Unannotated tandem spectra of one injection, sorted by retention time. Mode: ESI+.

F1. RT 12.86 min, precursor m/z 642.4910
strong (>30%): 276.233 318.281 356.223 360.322 563.458 624.447 624.478
medium (5-30%): 80.052 105.070 133.064 147.086 196.041 235.159 252.184 255.235 297.186 308.257 330.171 339.202 341.301 353.130 359.307 363.293 374.236 375.331 376.345 381.288 386.334 387.351 557.242 557.263 557.284 558.267 563.434 563.500 607.558

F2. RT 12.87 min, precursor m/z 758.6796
strong (>30%): 74.098 384.323 401.348 504.107 667.609 685.612 695.642
medium (5-30%): 147.065 221.084 281.049 281.063 282.063 342.008 382.302 382.316 403.362 412.358 414.354 414.379 414.399 417.399 429.097 430.091 431.390 431.412 663.569 665.602 669.621 681.580 681.630 695.610 695.674 699.586 713.635 713.673 723.659

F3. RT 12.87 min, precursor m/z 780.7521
strong (>30%): 645.627 681.652 723.605
medium (5-30%): 364.357 381.392 663.609 663.639 681.672 745.681 780.752
weak (<5%): 195.037 335.147 381.377 414.367 509.440

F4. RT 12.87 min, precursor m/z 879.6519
strong (>30%): 195.036 879.659
medium (5-30%): 116.972 665.607 667.623 685.572 685.593 685.620
weak (<5%): 134.978 159.010 667.601 685.648

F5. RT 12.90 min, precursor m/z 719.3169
strong (>30%): 666.596 702.618
medium (5-30%): 384.325 385.328 401.352 402.355 665.595 684.604 719.316
weak (<5%): 105.071 131.086 355.300 356.303 367.300 368.305 701.631

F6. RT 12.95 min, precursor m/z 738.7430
strong (>30%): 647.644 665.653
medium (5-30%): 74.097 364.349 381.382 383.402 395.196 675.677 679.633
weak (<5%): 100.113 101.116 102.130 176.146 288.197 382.375 395.172 409.192 497.193 550.477 557.239 566.564 619.176 643.648 661.620 665.713 675.692 679.667 693.390 693.658 693.698

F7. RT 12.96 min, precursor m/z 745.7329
strong (>30%): 665.593 668.615 686.629
medium (5-30%): 384.327 385.327 386.341 387.348 401.355 402.351 403.368 404.372 667.624 683.606 701.615
weak (<5%): 105.071 131.087 355.301 356.294 404.351 650.603 664.584 667.592 682.598 683.631 685.623 687.638 700.605 700.642

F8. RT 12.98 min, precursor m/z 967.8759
strong (>30%): 665.596 967.876
medium (5-30%): 384.326 401.353 667.611 683.608 949.859
weak (<5%): 355.301 367.300 386.340 403.369 666.599

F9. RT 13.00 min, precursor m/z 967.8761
strong (>30%): 401.350 665.594 967.872
medium (5-30%): 384.323 667.608 683.594 949.858
weak (<5%): 355.299 367.304 386.347

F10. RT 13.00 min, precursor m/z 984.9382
strong (>30%): 665.596 967.876
medium (5-30%): 384.326 401.351 666.600 683.603 949.863
weak (<5%): 385.328 402.355 403.366 667.616 684.601 948.864 966.868 967.793 968.845 968.873 984.950

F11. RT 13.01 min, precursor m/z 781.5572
strong (>30%): 723.598
medium (5-30%): 645.617 646.626 664.648 682.651 781.553
weak (<5%): 181.091 195.034 335.121 381.386 382.385 390.237 395.167 515.196 521.496 592.520 646.598 681.654 724.595

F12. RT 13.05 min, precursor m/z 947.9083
strong (>30%): 645.630 947.911
medium (5-30%): 381.383 647.648 663.630
weak (<5%): 264.266 364.364 381.426 627.604 645.562 646.648 647.588 663.670 929.834 929.871 929.923

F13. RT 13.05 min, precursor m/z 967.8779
strong (>30%): 665.594 967.876
medium (5-30%): 384.326 401.353 667.618 683.604 949.867
weak (<5%): 355.301 367.302 386.341 403.370 645.614 666.585 949.831 949.929

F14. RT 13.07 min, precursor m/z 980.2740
strong (>30%): 980.274
medium (5-30%): 221.083 281.051 341.019 355.072 415.037 429.088 503.107
weak (<5%): 73.048 147.067 207.032 266.996 295.101 299.065 326.964 369.121 400.986

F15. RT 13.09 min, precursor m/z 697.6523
strong (>30%): 386.343 414.373 697.653
medium (5-30%): 105.071 403.370 431.400 620.606 638.634 643.592 661.610 679.625
weak (<5%): 100.112 122.095 221.086 330.276 364.358 369.130 371.204 379.361 381.379 515.207 525.522 585.481 619.601 620.638 638.589 638.614 638.658 648.662 652.655 661.651 661.687 679.448 679.563 679.598 679.659

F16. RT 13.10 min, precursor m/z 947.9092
strong (>30%): 645.625 947.906
medium (5-30%): 381.386 663.635 929.883
weak (<5%): 100.113 364.359 386.347 414.372 646.620 647.640 647.681 929.920

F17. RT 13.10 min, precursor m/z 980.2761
strong (>30%): 980.272
medium (5-30%): 221.084 281.050 341.016 355.068 415.038 429.088 503.106 645.618
weak (<5%): 73.049 147.066 207.033 267.004 295.105 299.065 326.962 359.021 369.117 381.385 400.975 400.992 489.054 563.053 645.647 725.159 929.891 947.850 947.905 963.240 963.304

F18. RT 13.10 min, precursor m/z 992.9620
strong (>30%): 645.628 947.900
medium (5-30%): 381.381 647.637 663.641 929.891 929.921
weak (<5%): 341.004 355.069 364.360 415.030 663.676 947.991 948.887 992.976

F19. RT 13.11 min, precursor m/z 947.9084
strong (>30%): 645.626 947.907
medium (5-30%): 381.385 663.635 929.896
weak (<5%): 100.114 364.355 646.655 647.644 929.854

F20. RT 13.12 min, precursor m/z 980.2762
strong (>30%): 980.272
medium (5-30%): 221.085 281.050 341.016 355.070 429.086 503.104 645.628
weak (<5%): 73.050 147.064 207.031 266.996 295.105 326.964 341.042 364.358 369.120 381.379 415.036 415.052 474.992 489.057 646.632 663.633 947.909 947.954 949.873 963.239 963.295

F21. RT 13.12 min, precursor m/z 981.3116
strong (>30%): 221.085 281.051 282.054 341.021 342.015 355.068 356.070 429.084 430.084 503.106 504.108
medium (5-30%): 73.048 147.065 207.036 222.087 266.999 295.101 327.970 369.123 400.979 415.040 416.024 416.047 963.819 964.240
weak (<5%): 296.105 370.124 401.982 723.607 964.279

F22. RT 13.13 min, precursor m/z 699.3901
strong (>30%): 384.329 387.341 663.547 663.576 663.596 681.588
medium (5-30%): 80.048 105.069 117.069 355.303 382.307 384.310 388.337 399.329 399.348 400.313 400.369 405.376 415.366 417.376 663.628 681.542 681.633 699.397
weak (<5%): 382.327 400.348 401.352

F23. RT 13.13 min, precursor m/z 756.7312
strong (>30%): 386.340 414.369 697.657 756.726
medium (5-30%): 401.357 403.368 431.397 639.586 647.645 657.588 682.649
weak (<5%): 57.073 60.088 72.081 100.111 105.071 358.294 358.325 387.352 403.388 415.386 647.615 665.660 681.623 683.623 683.646 683.666 697.704

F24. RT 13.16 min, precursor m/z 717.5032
strong (>30%): 384.317 385.320 401.342 402.351 640.584 663.571 681.583 682.587
medium (5-30%): 117.069 358.301 359.309 372.329 400.313 640.549 658.572 663.600 664.583 668.597 668.621 699.583
weak (<5%): 122.096 399.320

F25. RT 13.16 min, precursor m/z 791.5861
strong (>30%): 723.582 723.612
medium (5-30%): 88.112 384.332 402.361 404.351 509.489 666.597 702.642 707.604 774.423
weak (<5%): 401.340

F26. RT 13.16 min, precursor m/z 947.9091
strong (>30%): 645.626 947.907
medium (5-30%): 381.383 647.631 663.638 929.891
weak (<5%): 100.112 364.359 383.403 646.663

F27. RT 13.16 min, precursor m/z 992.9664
strong (>30%): 645.630 947.910
medium (5-30%): 381.390 663.633 929.871 929.918 947.864 947.985
weak (<5%): 364.352 647.639 647.672 663.602 974.906

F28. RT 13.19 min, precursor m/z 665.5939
strong (>30%): 647.643
medium (5-30%): 364.358 366.370 381.383 383.400 384.325
weak (<5%): 100.113 401.351 629.625 663.500

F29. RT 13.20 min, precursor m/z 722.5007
strong (>30%): 677.686 722.502
medium (5-30%): 89.061 133.087 291.231 383.405 495.268 551.323 607.387 645.630 649.629 649.657 663.457 663.616 663.638 669.600 687.595 705.467 705.495 705.600 705.618 705.648
weak (<5%): 177.111 330.163 363.266 381.389 385.333 386.341 387.335 402.349 403.363 411.443 637.401 637.432 649.684 669.624

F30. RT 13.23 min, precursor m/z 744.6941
strong (>30%): 386.342 667.613 685.623 744.697
medium (5-30%): 384.328 401.353 403.367 663.585 685.589
weak (<5%): 105.071 355.298 384.356 403.389 660.279 667.670 668.627 681.608 685.672 699.567 699.626 739.559 739.592 739.623

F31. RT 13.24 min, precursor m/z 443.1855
strong (>30%): 443.186
weak (<5%): 114.127

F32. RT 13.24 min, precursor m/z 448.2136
strong (>30%): 100.106 119.047 129.057 207.066
medium (5-30%): 85.102 134.068 149.021 150.026
weak (<5%): 46.068

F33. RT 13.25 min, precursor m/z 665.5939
strong (>30%): 647.643
medium (5-30%): 100.113 364.355 366.373 381.383 383.399 384.327
weak (<5%): 117.140 401.352 648.654

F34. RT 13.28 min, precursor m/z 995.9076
strong (>30%): 695.644 995.914
medium (5-30%): 384.330 401.350 414.375 431.402 667.607 977.891 977.918
weak (<5%): 431.382 648.636 665.577 695.584 950.915

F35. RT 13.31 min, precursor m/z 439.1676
strong (>30%): 80.052 133.064 134.064 276.237 318.271 354.136 360.324
medium (5-30%): 58.036 91.057 92.058 94.064 101.063 105.072 105.080 107.048 107.965 108.056 121.068 163.085 164.082 182.088 254.135 318.298 353.124 354.154 360.309 371.163
weak (<5%): 106.075 119.050 163.076 254.125

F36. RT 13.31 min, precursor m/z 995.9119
strong (>30%): 695.647 995.913
medium (5-30%): 384.325 401.355 414.375 431.396 646.636 667.600 977.918
weak (<5%): 384.352 665.589 950.903 977.853 977.883 977.949

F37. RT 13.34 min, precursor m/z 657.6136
strong (>30%): 358.310 384.326 639.575
medium (5-30%): 105.071 375.335 401.355 657.611
weak (<5%): 117.070 122.096 131.087 145.101 187.149 355.299 359.306 385.322 515.204 639.635 640.579

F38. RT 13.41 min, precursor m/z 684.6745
strong (>30%): 666.632
medium (5-30%): 264.268 282.278 300.290 384.326 385.333 386.340 401.354 402.349 403.366 430.086 648.629 667.612
weak (<5%): 60.048 105.071 122.096 221.088 252.271 254.283 265.256 270.283 318.302 341.018 342.014 356.301 366.362 382.385 383.392 384.376 385.316 402.378 426.394 429.086 630.610 639.636 648.678

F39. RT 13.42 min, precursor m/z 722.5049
strong (>30%): 722.500
medium (5-30%): 291.233 381.394 386.332 495.258 551.327 607.360 607.387 645.601 645.652 649.647 649.681 663.643 669.611 669.636 705.491 705.629
weak (<5%): 60.083 133.088 339.295 663.443

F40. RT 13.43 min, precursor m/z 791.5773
strong (>30%): 706.634 723.601
medium (5-30%): 402.360 666.600 702.613 706.670
weak (<5%): 122.098 401.347 706.601 774.375

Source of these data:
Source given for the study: unidentified soil organisms
Acquired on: TripleTOF 5600
Sample: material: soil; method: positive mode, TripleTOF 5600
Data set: Nitrogen deposition soil samples
